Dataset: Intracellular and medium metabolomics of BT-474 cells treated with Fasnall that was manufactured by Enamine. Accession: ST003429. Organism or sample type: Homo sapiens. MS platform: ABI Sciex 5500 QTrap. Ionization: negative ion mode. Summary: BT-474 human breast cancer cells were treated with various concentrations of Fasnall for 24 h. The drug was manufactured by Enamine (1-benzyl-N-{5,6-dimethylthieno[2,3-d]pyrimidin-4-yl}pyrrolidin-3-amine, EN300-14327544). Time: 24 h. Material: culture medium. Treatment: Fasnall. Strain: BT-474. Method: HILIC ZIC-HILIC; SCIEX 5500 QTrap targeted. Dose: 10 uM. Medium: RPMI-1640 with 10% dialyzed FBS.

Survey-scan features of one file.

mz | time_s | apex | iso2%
253.217 | 56 | 2.2e3 | -
269.249 | 57 | 2.3e3 | -
269.249 | 82 | 1.0e4 | -
227.202 | 83 | 6.5e3 | -
93.035 | 86 | 1.6e3 | -
253.217 | 89 | 1.3e4 | -
255.230 | 94 | 1.4e5 | -
78.960 | 94 | 3.9e2 | -
93.035 | 105 | 2.3e6 | -
195.045 | 105 | 1.4e6 | -
78.960 | 126 | 1.6e2 | -
78.960 | 128 | 3.9e2 | -
78.960 | 130 | 1.6e2 | -
78.960 | 140 | 2.3e2 | -
87.009 | 142 | 3.3e2 | -
93.035 | 148 | 1.6e5 | -
195.045 | 148 | 1.1e5 | -
88.052 | 160 | 1.7e5 | -
93.035 | 173 | 1.4e3 | -
93.035 | 178 | 1.4e3 | -
78.960 | 193 | 2.3e2 | -
71.014 | 198 | 1.3e6 | -
87.009 | 198 | 8.6e5 | -
73.030 | 198 | 1.6e5 | -
88.052 | 198 | 4.7e4 | -
147.045 | 228 | 1.1e6 | -
44.998 | 231 | 9.7e5 | -
87.009 | 231 | 1.8e3 | -
71.014 | 232 | 2.3e3 | -
78.960 | 246 | 5.5e2 | -
78.960 | 248 | 2.3e2 | -
78.960 | 261 | 3.7e2 | -
78.960 | 275 | 4.9e2 | -
408.011 | 280 | 3.3e2 | -
78.960 | 290 | 9.9e2 | -
78.960 | 291 | 9.9e2 | -
78.960 | 300 | 3.3e2 | -
87.009 | 301 | 2.8e4 | -
78.960 | 301 | 4.3e2 | -
120.012 | 302 | 2.7e4 | -
